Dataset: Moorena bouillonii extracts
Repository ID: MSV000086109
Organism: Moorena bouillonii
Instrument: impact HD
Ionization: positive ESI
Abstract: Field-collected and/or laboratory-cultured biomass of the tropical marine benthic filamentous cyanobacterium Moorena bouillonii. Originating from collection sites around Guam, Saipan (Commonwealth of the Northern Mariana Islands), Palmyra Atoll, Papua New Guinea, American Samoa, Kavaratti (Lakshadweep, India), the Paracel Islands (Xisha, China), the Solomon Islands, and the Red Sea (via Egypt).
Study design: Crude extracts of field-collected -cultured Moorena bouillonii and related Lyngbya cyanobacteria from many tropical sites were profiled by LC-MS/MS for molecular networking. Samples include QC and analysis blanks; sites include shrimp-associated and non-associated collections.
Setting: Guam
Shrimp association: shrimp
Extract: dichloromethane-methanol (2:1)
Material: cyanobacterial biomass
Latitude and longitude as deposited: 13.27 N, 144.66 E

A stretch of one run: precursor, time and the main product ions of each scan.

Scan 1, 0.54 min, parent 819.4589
M/Z|intensity
178.1029|100.0
405.2328|72.9
582.3161|65.3
373.2051|48.1
238.1287|34.8
377.2373|33.1
419.2481|28.7
583.3207|28.6
150.0680|27.7
415.2160|23.5
819.4569|22.1
391.2513|20.1
164.0854|19.3
406.2342|19.1

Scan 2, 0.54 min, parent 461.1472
M/Z|intensity
100.0828|100.0
200.0184|54.0
182.0068|35.2
171.9858|21.4
107.0580|19.2
353.0180|15.5
371.0298|9.2
101.0868|9.1
214.0368|7.5
143.0384|6.4
140.0823|6.2
459.2625|5.9
201.0193|5.6
153.9743|5.1

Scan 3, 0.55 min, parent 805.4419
M/Z|intensity
501.2560|100.0
164.0853|76.4
502.2588|31.1
277.1783|25.8
178.1023|22.2
326.1288|21.6
376.2144|18.5
805.4430|16.7
88.0450|13.6
386.1883|11.3
305.1742|11.2
483.2457|10.8
238.1293|9.1
222.0602|8.1

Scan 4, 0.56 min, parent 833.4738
M/Z|intensity
419.2487|100.0
373.2045|90.8
596.3317|70.9
178.1021|57.7
391.2523|53.9
597.3361|30.1
415.2165|25.7
420.2509|24.9
374.2066|23.2
150.0683|20.6
238.1281|18.0
392.2554|13.4
320.1759|8.5
416.2213|7.4

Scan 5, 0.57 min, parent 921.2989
M/Z|intensity
100.0829|100.0
885.3262|39.4
921.2998|35.4
887.3172|19.3
886.3279|12.4
178.1014|7.2
101.0856|5.8
863.3162|5.6
577.0646|4.8
541.0870|4.5

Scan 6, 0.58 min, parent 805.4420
M/Z|intensity
501.2562|100.0
164.0854|83.1
502.2592|32.1
277.1779|23.6
326.1287|23.3
376.2147|19.4
805.4412|18.0
483.2458|15.1
88.0446|14.2
194.0620|12.5
386.1881|11.9
305.1749|11.6
222.0600|11.4
165.0884|9.7

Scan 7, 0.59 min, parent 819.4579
M/Z|intensity
178.1023|100.0
501.2562|33.4
819.4570|12.8
179.1056|12.7
502.2599|10.8
326.1292|5.4
319.1906|4.3

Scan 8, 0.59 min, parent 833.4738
M/Z|intensity
419.2484|100.0
373.2043|88.4
596.3320|68.6
178.1022|57.1
391.2520|54.1
415.2183|27.3
597.3354|25.2
374.2063|25.1
420.2523|25.0
150.0688|16.9
238.1280|15.7
392.2561|14.7
416.2194|6.9
833.4717|6.2

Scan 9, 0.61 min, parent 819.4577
M/Z|intensity
178.1023|100.0
501.2562|27.4
179.1058|12.5
819.4560|10.0
502.2595|8.5
326.1283|6.2

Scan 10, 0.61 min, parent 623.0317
M/Z|intensity
623.0315|100.0
540.0038|85.5
477.9850|33.2
558.0149|29.6
393.9630|19.7
475.9894|18.8
455.9829|17.0
413.9707|12.4
415.9661|11.5
541.0052|9.8
331.9443|8.9
351.9509|6.6
289.9314|6.1
148.0886|6.1

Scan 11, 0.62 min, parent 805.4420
M/Z|intensity
501.2560|100.0
164.0852|83.2
502.2597|29.3
277.1785|24.1
326.1293|22.4
376.2151|21.4
805.4424|16.1
483.2464|13.8
305.1722|11.6
88.0450|11.2
386.1886|10.8
165.0888|8.8
222.0588|8.3
238.1265|8.3

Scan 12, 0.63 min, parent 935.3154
M/Z|intensity
100.0831|100.0
935.3152|44.2
899.3383|37.6
900.3430|18.1
901.3380|17.9
902.3392|6.9
101.0865|6.5

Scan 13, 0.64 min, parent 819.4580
M/Z|intensity
178.1023|100.0
501.2560|27.9
179.1057|13.1
819.4567|9.1
502.2592|8.3
326.1288|5.7

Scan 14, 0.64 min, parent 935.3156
M/Z|intensity
100.0830|100.0
935.3146|40.2
899.3374|37.7
900.3397|17.6
901.3362|17.1
902.3376|6.4
101.0864|5.8

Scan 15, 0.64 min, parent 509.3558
M/Z|intensity
509.3553|100.0
382.2512|34.6
144.0781|17.2
113.0325|13.5
146.0940|8.3
383.2549|7.4
100.0830|7.3
477.3280|5.9
126.0649|4.7
379.2876|3.0
252.1809|2.4
459.3156|2.3
366.2559|2.2
384.2571|1.8

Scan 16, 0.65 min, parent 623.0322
M/Z|intensity
623.0317|100.0
540.0041|85.0
477.9850|33.2
558.0145|27.3
393.9629|19.8
475.9890|18.3
455.9824|16.5
413.9710|11.9
415.9669|11.2
541.0067|9.7
331.9443|9.0
351.9510|6.7
457.9784|6.2
289.9322|5.6

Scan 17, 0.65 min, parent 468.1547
M/Z|intensity
100.0830|100.0
214.0359|55.4
196.0238|52.5
107.0576|22.9
171.9859|18.3
367.0337|17.7
101.0867|8.0
385.0443|7.4
197.0269|7.0
356.1323|6.8
143.0385|6.4
215.0394|5.6
115.0042|4.7
140.0817|4.7

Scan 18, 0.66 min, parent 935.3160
M/Z|intensity
100.0831|100.0
935.3143|33.1
899.3367|27.9
900.3416|14.8
901.3363|14.5
101.0863|7.1
902.3394|6.0

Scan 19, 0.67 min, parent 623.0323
M/Z|intensity
623.0320|100.0
540.0046|85.1
477.9859|31.3
558.0154|27.4
475.9902|17.4
393.9648|15.8
455.9830|15.8
413.9702|12.0
415.9674|10.2
541.0068|9.9
331.9444|8.7
351.9521|6.9
289.9311|5.0
457.9803|4.3

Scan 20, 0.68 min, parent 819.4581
M/Z|intensity
178.1024|100.0
501.2565|28.0
179.1062|10.9
819.4575|10.0
502.2583|9.6
326.1293|5.7
483.2428|4.0

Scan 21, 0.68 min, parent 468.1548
M/Z|intensity
100.0833|100.0
214.0358|59.2
196.0236|50.5
367.0325|19.8
107.0574|17.8
171.9857|16.5
101.0870|7.3
140.0829|6.7
385.0481|6.4
143.0379|6.2
215.0397|6.1
356.1284|5.2
312.9836|4.4
197.0299|4.1

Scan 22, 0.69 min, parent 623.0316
M/Z|intensity
623.0317|100.0
540.0038|90.8
477.9852|32.8
558.0158|27.6
475.9904|20.3
393.9642|19.9
455.9839|17.4
413.9713|13.0
415.9665|12.3
541.0060|10.2
331.9442|9.7
351.9516|7.9
289.9308|6.0
457.9778|5.0

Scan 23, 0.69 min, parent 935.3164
M/Z|intensity
100.0830|100.0
935.3165|37.8
899.3380|34.6
900.3404|18.0
901.3378|17.2
902.3423|6.0
101.0864|5.6

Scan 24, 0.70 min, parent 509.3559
M/Z|intensity
509.3556|100.0
382.2520|37.1
144.0786|15.8
113.0323|14.0
384.2470|11.2
383.2551|10.6
100.0828|8.4
146.0935|7.4
477.3281|5.8
105.0428|5.4
126.0655|5.0
366.2533|3.4
135.0552|2.9
379.2844|2.9

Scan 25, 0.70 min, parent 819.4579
M/Z|intensity
178.1026|100.0
501.2558|31.7
819.4559|12.0
179.1053|11.0
502.2620|9.5
326.1273|6.1
386.1898|4.9
319.1888|4.5

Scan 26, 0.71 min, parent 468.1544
M/Z|intensity
100.0829|100.0
214.0368|43.0
196.0240|29.2
367.0341|19.2
171.9862|15.8
107.0574|14.7
197.0245|10.5
143.0397|7.5
385.0457|6.3
101.0862|6.1
140.0845|5.1
465.2339|4.7
466.2766|4.6
312.9811|4.5

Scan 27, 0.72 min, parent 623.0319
M/Z|intensity
623.0312|100.0
540.0039|90.3
477.9849|35.8
558.0150|29.4
475.9890|21.5
393.9639|20.2
455.9825|18.4
415.9664|14.0
413.9703|13.3
331.9441|10.5
541.0070|10.2
351.9508|8.6
289.9306|5.7
457.9785|5.4

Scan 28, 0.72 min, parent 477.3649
M/Z|intensity
477.3642|100.0
350.2607|57.3
351.2642|13.7
262.1668|3.7
100.0831|2.7
168.0795|2.4

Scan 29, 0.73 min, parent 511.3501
M/Z|intensity
511.3503|100.0
384.2454|40.9
509.3556|21.2
105.0414|17.6
385.2485|9.2
382.2513|7.4
208.0247|3.5
113.0327|3.3
144.0785|3.3
100.0823|3.1
209.1002|2.3
135.0564|2.2
383.2547|2.2
106.0441|2.0

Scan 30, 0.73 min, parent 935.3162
M/Z|intensity
100.0830|100.0
935.3185|38.3
899.3363|38.0
900.3330|15.1
901.3386|14.1
101.0859|8.2
902.3378|6.5
85.0583|4.2
367.0310|4.0

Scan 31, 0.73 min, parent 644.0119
M/Z|intensity
625.2720|100.0
644.0125|87.9
565.2401|85.2
515.2803|45.1
584.2626|40.4
593.2450|39.7
583.2530|38.0
626.2701|37.7
602.0143|32.3
566.2529|25.3
229.1370|24.6
311.1258|23.9
230.1404|23.2
642.2599|22.6

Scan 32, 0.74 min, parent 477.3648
M/Z|intensity
477.3641|100.0
350.2598|61.5
351.2637|14.3
168.0802|9.2
136.0512|7.9
185.1079|5.8
321.2062|4.5
262.1653|3.8
363.2903|2.9

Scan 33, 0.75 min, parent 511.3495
M/Z|intensity
511.3496|100.0
384.2466|39.6
105.0416|20.7
509.3536|13.0
385.2479|10.5
313.2272|5.2
208.0265|5.2
382.2514|5.1
135.0562|2.9
146.0934|2.3
209.0999|2.2
144.0786|1.8
509.2749|1.7
397.2820|1.7

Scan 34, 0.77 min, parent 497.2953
M/Z|intensity
497.2954|100.0
343.1891|18.3
361.2018|14.0
495.2796|4.8
344.1931|4.6
362.2051|3.6
105.0431|1.2
359.1885|0.8

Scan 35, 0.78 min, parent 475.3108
M/Z|intensity
168.0808|100.0
350.2604|91.2
185.1089|67.0
136.0513|55.3
321.2059|47.1
339.2178|34.4
351.2656|14.4
153.0793|12.5
169.0842|10.9
322.2090|9.7
340.2225|8.6
109.0728|8.1
186.1135|7.2
100.0832|5.4

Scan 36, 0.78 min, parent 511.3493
M/Z|intensity
511.3493|100.0
384.2455|35.1
105.0419|21.2
385.2497|11.9
509.3547|5.6
382.2521|2.6
313.2291|2.3
314.2324|2.2
343.1944|2.1
397.2894|1.9
208.0256|1.6
386.2514|1.6
375.2281|1.5
262.1636|1.4

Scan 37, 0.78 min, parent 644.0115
M/Z|intensity
625.2628|100.0
565.2443|57.7
626.2720|49.9
644.0063|45.2
584.2581|32.9
593.2397|32.2
602.0204|29.1
583.2506|28.0
611.2584|25.3
549.2531|25.1
537.2493|21.7
519.2463|17.4
594.2476|17.4
329.1874|15.6

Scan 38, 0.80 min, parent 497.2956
M/Z|intensity
497.2954|100.0
343.1905|20.7
361.2021|15.1
344.1939|5.2
495.2787|4.4
362.2043|3.2
341.1733|1.4
359.1848|1.2
345.1990|0.9

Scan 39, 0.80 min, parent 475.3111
M/Z|intensity
168.0805|100.0
185.1090|74.2
350.2609|56.8
136.0511|44.2
321.2066|44.0
339.2177|29.7
153.0793|14.5
169.0839|12.8
322.2096|9.7
340.2224|9.1
351.2628|8.9
186.1117|8.2
109.0732|7.8
247.0965|5.5

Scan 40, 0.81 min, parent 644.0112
M/Z|intensity
625.2655|100.0
565.2454|51.0
644.0122|40.3
626.2747|35.7
593.2377|34.9
584.2590|21.1
583.2521|20.5
566.2475|19.3
549.2529|18.6
602.0292|16.7
611.2494|13.6
510.2515|10.6
622.0240|10.4
519.2391|9.5

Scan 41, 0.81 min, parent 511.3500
M/Z|intensity
511.3501|100.0
384.2462|31.2
105.0417|21.0
385.2467|11.9
509.3560|9.1
113.0323|4.7
382.2495|4.1
509.2960|3.2
100.0831|3.1
182.0972|2.9
79.0236|1.8
121.0383|1.7
144.0785|1.7
313.2314|1.7

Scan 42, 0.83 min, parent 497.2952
M/Z|intensity
497.2949|100.0
343.1897|18.1
361.2023|16.5
495.2784|5.5
344.1937|4.5
362.2039|2.6
105.0429|1.1
359.1880|1.0
341.1696|0.9
363.2013|0.8

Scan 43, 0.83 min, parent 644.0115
M/Z|intensity
625.2672|100.0
644.0062|59.0
565.2425|50.0
626.2807|33.9
622.0340|33.7
584.2578|29.7
593.2394|26.9
594.2526|24.3
627.2714|19.5
537.2501|16.1
611.2554|14.5
602.0123|14.1
642.3999|13.3

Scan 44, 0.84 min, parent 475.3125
M/Z|intensity
168.0809|100.0
136.0508|56.5
185.1084|53.3
339.2184|47.9
321.2086|41.2
350.2632|27.6
153.0802|19.8
109.0735|15.7
340.2186|11.0
247.0963|10.8
108.0533|8.0
137.0551|7.4
322.2126|7.1
105.0404|6.9

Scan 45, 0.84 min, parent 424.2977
M/Z|intensity
182.0971|100.0
164.0857|40.8
114.1004|28.7
392.2723|25.1
175.0916|25.0
360.2439|23.4
147.0564|19.6
183.0984|17.3
342.1978|12.1
165.0697|11.3
135.0577|10.0
136.0896|9.1
149.0376|6.5
176.0905|5.8

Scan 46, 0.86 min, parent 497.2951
M/Z|intensity
497.2943|100.0
343.1899|16.4
361.1989|12.5
344.1954|12.4
495.2749|6.6
362.2079|4.2
437.1930|3.2
494.2653|3.2
345.1982|2.5
105.0428|2.0
155.0620|1.7
121.0372|1.7
341.1775|1.6
173.1121|1.5

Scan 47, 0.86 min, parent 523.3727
M/Z|intensity
523.3727|100.0
396.2683|40.5
491.3429|13.0
113.0322|8.3
459.3154|6.2
397.2704|5.7
364.2375|3.8
379.2849|3.8
252.1793|2.9
244.0947|2.4
492.3530|2.4
126.0676|2.2
521.3014|2.2
460.3136|2.0

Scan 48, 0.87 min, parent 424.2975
M/Z|intensity
182.0974|100.0
114.1004|42.2
360.2437|30.1
164.0856|27.8
175.0898|24.1
392.2754|20.9
147.0589|18.2
183.0995|15.6
119.0587|13.5
136.0883|12.4
342.2003|12.1
165.0682|11.1
135.0552|9.0
130.9761|8.3

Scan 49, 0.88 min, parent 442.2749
M/Z|intensity
146.0940|100.0
209.1360|56.5
100.0830|56.1
163.1262|24.4
191.1248|20.8
173.1116|18.9
400.2616|18.3
354.2557|18.1
442.2757|17.3
219.1227|16.3
107.0570|10.2
147.0979|9.6
201.1084|9.4
336.2412|8.2

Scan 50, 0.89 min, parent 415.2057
M/Z|intensity
119.0584|100.0
135.0551|21.3
266.1277|13.4
105.0420|12.5
120.0634|11.1
107.0576|9.4
100.0816|7.5
267.1275|6.9
311.1258|6.9
283.1303|6.7
121.0406|6.3
91.0237|6.2
79.0214|5.7
120.0164|5.0

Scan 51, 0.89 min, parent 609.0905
M/Z|intensity
196.0238|100.0
214.0359|80.9
171.9858|21.5
178.0121|16.3
197.0275|11.4
150.0130|5.9
215.0387|5.2
207.0175|5.0
198.0258|4.6
172.9863|4.1

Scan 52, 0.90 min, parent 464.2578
M/Z|intensity
376.2383|100.0
249.1315|62.7
337.1530|58.6
464.2570|58.3
277.1283|28.6
377.2419|26.2
360.2408|22.5
250.1397|10.0
390.2543|8.6
404.2349|7.8
233.1356|7.6
338.1544|7.6
361.2511|6.1
168.0774|5.1

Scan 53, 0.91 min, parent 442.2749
M/Z|intensity
146.0938|100.0
209.1361|51.1
100.0827|49.1
163.1266|37.2
107.0578|21.7
354.2549|19.4
173.1122|19.0
191.1241|16.2
147.0966|15.9
442.2748|13.0
400.2625|10.7
121.0748|10.4
95.0550|8.7
219.1204|8.4

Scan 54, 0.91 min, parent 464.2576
M/Z|intensity
376.2377|100.0
249.1319|70.2
464.2574|48.4
337.1507|47.6
360.2434|27.9
377.2401|26.6
277.1290|25.5
233.1340|14.9
338.1553|13.2
361.2456|9.9
428.2343|9.5
390.2625|9.0
404.2353|8.7
426.2372|8.4

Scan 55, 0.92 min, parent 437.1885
M/Z|intensity
437.1882|100.0
100.0828|15.7
209.1368|8.0
105.0402|7.6
352.1573|6.8
146.0948|6.5
336.2441|5.0
120.0752|4.9
435.2679|4.4
114.1014|4.2
135.0565|3.9
434.3117|3.8
163.1244|3.7
435.2278|3.5

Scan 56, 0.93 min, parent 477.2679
M/Z|intensity
477.2686|100.0
343.1915|13.6
475.2523|3.6
327.1559|2.2
344.1927|2.1
475.2989|1.7
348.2019|1.3
341.1728|1.2
185.1082|1.1
323.2242|1.0
168.0804|0.9
136.0531|0.8
100.0852|0.8
342.1694|0.7

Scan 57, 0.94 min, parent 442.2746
M/Z|intensity
146.0941|100.0
100.0829|47.6
209.1353|43.9
163.1261|33.9
173.1108|22.7
191.1236|20.0
354.2557|17.7
400.2631|14.0
147.0947|13.9
442.2726|10.2
210.1389|8.2
219.1220|7.5
255.1492|6.7
164.1283|6.4

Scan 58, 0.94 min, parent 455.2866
M/Z|intensity
168.0804|100.0
136.0510|22.9
185.1085|19.7
321.2054|19.2
79.0225|14.5
91.0237|14.5
95.0195|11.0
169.0837|9.4
105.0425|7.0
108.0161|5.4

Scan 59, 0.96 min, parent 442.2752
M/Z|intensity
146.0948|100.0
100.0828|86.9
209.1363|46.2
147.0959|26.4
163.1269|25.7
191.1234|21.1
442.2730|18.1
107.0574|16.0
105.0403|14.6
173.1109|14.4
95.0558|12.5
93.0398|12.5
354.2520|12.5
119.0583|10.8

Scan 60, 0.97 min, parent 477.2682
M/Z|intensity
477.2686|100.0
343.1906|12.4
321.1568|9.3
353.1877|8.7
448.2657|3.9
475.2549|3.7
105.0417|3.5
475.3188|2.8
168.0818|2.4
344.1915|2.3
360.2480|1.9
341.1708|1.5
100.0832|1.5
327.1616|1.4

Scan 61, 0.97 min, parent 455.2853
M/Z|intensity
168.0805|100.0
185.1090|25.1
136.0505|23.2
321.2061|16.1
79.0231|14.3
169.0843|10.0
95.0183|9.1
107.0584|8.9
105.0400|8.0
135.0541|7.5
100.0829|7.4
153.0779|5.5
453.1991|5.5
91.0229|5.1

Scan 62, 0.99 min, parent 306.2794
M/Z|intensity
306.2791|100.0
125.0812|11.9
224.1953|10.9
142.1097|7.1
100.0826|2.0
83.0545|1.8
207.1667|1.6
225.1993|1.4
126.0853|1.1
105.0411|1.0
143.1122|0.8

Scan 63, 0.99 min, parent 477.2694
M/Z|intensity
477.2687|100.0
321.1566|15.3
353.1857|10.7
343.1897|10.3
448.2639|7.0
475.2566|5.0
327.1573|3.5
168.0800|3.1
185.1078|2.5
437.2346|2.3
360.2441|2.3
475.3292|2.1
348.2053|2.0
322.1615|1.8

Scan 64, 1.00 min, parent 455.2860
M/Z|intensity
168.0810|100.0
321.2030|27.9
136.0493|22.7
185.1088|22.6
79.0218|18.5
317.1530|15.8
91.0245|10.3
95.0195|9.2
105.0428|9.1
281.1333|8.9
297.1011|8.7
284.2440|8.4
135.0574|7.5
169.0889|7.3

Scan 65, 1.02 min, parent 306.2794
M/Z|intensity
306.2793|100.0
224.1962|13.3
125.0813|10.8
142.1103|5.8
100.0826|2.8
83.0541|2.4
225.1982|1.7
207.1670|1.6
126.0839|0.9
179.9739|0.8

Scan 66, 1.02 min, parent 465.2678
M/Z|intensity
465.2675|100.0
343.1906|18.5
329.1754|11.9
463.2539|3.6
344.1938|3.4
330.1787|2.5
168.0829|1.3
119.0611|0.9
426.2329|0.8
123.0912|0.8
317.1567|0.8

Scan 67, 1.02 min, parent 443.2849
M/Z|intensity
168.0810|100.0
136.0512|54.9
185.1086|50.5
321.2077|24.4
307.1909|24.2
153.0796|15.6
169.0837|12.5
186.1115|6.5
137.0548|6.0
308.1932|4.3
322.2112|4.3

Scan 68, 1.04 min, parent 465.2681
M/Z|intensity
465.2681|100.0
343.1885|17.4
329.1730|12.2
344.1964|4.0
330.1746|2.3
463.2499|0.8
299.1431|0.8

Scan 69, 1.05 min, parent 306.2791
M/Z|intensity
306.2789|100.0
224.1956|14.4
125.0813|11.9
142.1106|5.1
100.0837|2.3
225.1982|2.3
207.1678|1.5
168.0811|1.3
136.0501|1.3
83.0534|1.1
126.0854|0.7

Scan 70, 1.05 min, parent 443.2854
M/Z|intensity
168.0805|100.0
136.0505|54.5
185.1091|48.1
307.1898|25.8
321.2067|17.8
153.0793|11.8
169.0833|10.6
137.0543|5.2
186.1127|4.7

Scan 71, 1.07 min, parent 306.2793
M/Z|intensity
306.2794|100.0
224.1959|13.8
125.0812|10.0
142.1100|6.3
83.0538|2.8
225.1990|2.4
100.0830|2.0
168.0802|1.2
143.1136|1.0
207.1674|0.9
126.0841|0.8
207.9692|0.6

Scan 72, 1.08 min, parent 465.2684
M/Z|intensity
465.2684|100.0
343.1890|16.1
329.1723|16.1
462.3050|6.2
344.1954|4.2
330.1758|2.7
463.2549|1.6
463.3077|1.5
390.2527|1.2
281.1283|1.1
426.2289|1.0
345.1891|1.0
299.1371|0.9
331.1834|0.8

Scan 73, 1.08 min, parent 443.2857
M/Z|intensity
168.0805|100.0
136.0511|65.3
185.1089|53.3
307.1908|30.3
321.2061|19.0
153.0800|16.4
169.0830|13.6
308.1937|5.3
109.0740|4.9
137.0539|4.7

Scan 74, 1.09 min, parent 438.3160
M/Z|intensity
196.1139|100.0
178.1026|51.4
406.2879|23.6
168.0807|21.0
374.2593|18.7
136.0516|15.1
161.0741|14.4
197.1172|14.3
179.0864|12.1
100.0836|8.8
133.0768|7.5
334.2264|7.0
185.1104|6.6
137.0722|6.3

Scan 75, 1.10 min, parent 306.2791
M/Z|intensity
306.2793|100.0
224.1960|13.1
125.0816|8.4
142.1100|6.2
100.0823|2.1
225.1995|1.8
83.0538|1.7
168.0821|1.1
136.0507|1.1
179.9730|1.0
207.1673|0.7

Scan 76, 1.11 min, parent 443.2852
M/Z|intensity
168.0810|100.0
136.0509|55.1
185.1089|42.8
307.1889|25.8
321.2061|19.8
153.0796|13.9
137.0540|7.3
169.0827|7.1
322.2073|5.3
108.0529|4.8
308.1932|4.6

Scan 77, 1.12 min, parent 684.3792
M/Z|intensity
276.1099|100.0
248.1135|47.9
150.0682|46.5
403.2169|42.2
277.1130|17.0
530.3177|13.9
99.0147|13.8
164.0852|12.4
404.2191|9.1
249.1177|5.8
201.0504|4.6
224.1488|4.2

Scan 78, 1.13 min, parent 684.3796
M/Z|intensity
276.1101|100.0
248.1135|57.6
403.2155|43.2
150.0682|29.3
530.3186|17.1
277.1128|15.4
164.0853|15.2
404.2204|10.7
249.1166|10.2
99.0152|10.1
531.3212|4.8
623.1307|4.5

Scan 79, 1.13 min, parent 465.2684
M/Z|intensity
465.2687|100.0
329.1745|17.6
343.1912|16.9
462.3065|4.8
105.0401|4.3
344.1930|3.9
330.1768|3.5
463.2566|3.2
426.2330|3.1
390.2510|3.1
317.1528|2.8
299.1502|2.7
168.0816|2.5
146.0369|2.0

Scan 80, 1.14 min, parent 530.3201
M/Z|intensity
248.1135|100.0
276.1091|60.5
164.0848|46.1
403.2159|19.2
249.1165|18.3
277.1154|7.7
165.0893|6.9
190.0683|4.8
404.2164|4.2
150.0679|4.1

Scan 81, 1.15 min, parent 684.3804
M/Z|intensity
276.1103|100.0
248.1138|90.8
403.2160|53.9
164.0854|29.0
530.3203|23.7
277.1133|18.5
249.1170|14.2
404.2200|14.2
150.0681|9.5
531.3237|7.1
156.0793|6.8

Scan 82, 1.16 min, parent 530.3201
M/Z|intensity
248.1137|100.0
164.0856|58.0
276.1102|49.0
403.2155|18.8
249.1167|16.1
277.1132|9.7
404.2194|5.4

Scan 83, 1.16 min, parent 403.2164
M/Z|intensity
164.0853|100.0
248.1136|47.6
150.0680|15.0
165.0897|13.3
276.1094|11.4
190.0659|7.7
115.9342|7.7
307.1237|6.7
309.1634|6.6
121.0373|5.6
99.0164|4.8
249.1151|4.0

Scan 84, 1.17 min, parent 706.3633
M/Z|intensity
706.3624|100.0
622.3394|12.6
623.3478|4.0
609.1418|3.7
644.0121|2.9
431.2408|2.7
622.0275|2.2
624.3376|1.6
610.1349|1.3
667.1846|1.3
501.2772|1.2
607.1385|1.2
666.1868|1.0
500.2681|1.0

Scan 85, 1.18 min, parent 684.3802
M/Z|intensity
276.1102|100.0
248.1136|98.0
403.2161|58.6
164.0855|32.0
530.3206|26.2
277.1133|17.3
249.1171|16.4
404.2193|14.6
531.3234|8.3
156.0797|7.6
150.0677|4.2

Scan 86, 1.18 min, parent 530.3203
M/Z|intensity
248.1136|100.0
276.1094|56.5
164.0853|52.9
249.1173|16.5
403.2157|12.7
277.1147|8.1
165.0892|5.4
404.2181|5.2
530.3219|4.1

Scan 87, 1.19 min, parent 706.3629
M/Z|intensity
706.3638|100.0
622.3415|13.9
623.3438|6.5
431.2406|2.0
609.1407|1.8
622.0287|1.5
644.0074|1.4
610.1313|1.4
624.3400|1.3
666.1827|1.1
500.2731|1.0
667.1907|1.0
607.1447|0.9
704.1642|0.9

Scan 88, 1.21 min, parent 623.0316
M/Z|intensity
623.0316|100.0
540.0038|86.6
477.9854|32.1
558.0149|30.7
475.9895|22.0
393.9635|20.2
455.9821|17.7
415.9663|12.4
413.9705|12.2
541.0063|9.6
331.9441|9.5
351.9511|7.6
289.9308|6.5
457.9784|5.1

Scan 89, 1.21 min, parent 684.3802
M/Z|intensity
276.1098|100.0
248.1134|91.9
403.2159|62.8
164.0856|26.7
530.3190|25.2
277.1133|16.0
249.1168|14.5
404.2189|14.3
156.0793|9.0
531.3215|8.6

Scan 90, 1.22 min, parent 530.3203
M/Z|intensity
248.1132|100.0
276.1097|59.9
164.0853|57.7
403.2176|16.3
249.1173|14.4
277.1122|9.9
165.0901|7.7
404.2186|6.3
530.3228|4.7
224.1478|4.6

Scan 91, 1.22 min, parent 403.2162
M/Z|intensity
164.0856|100.0
248.1132|37.2
309.1635|17.9
325.1349|17.7
307.1234|10.3
115.9313|9.5
249.1160|8.5
327.1731|8.5
165.0886|7.7
276.1082|7.0
133.9468|6.8
291.1515|6.4
190.0676|4.8
401.2267|4.1
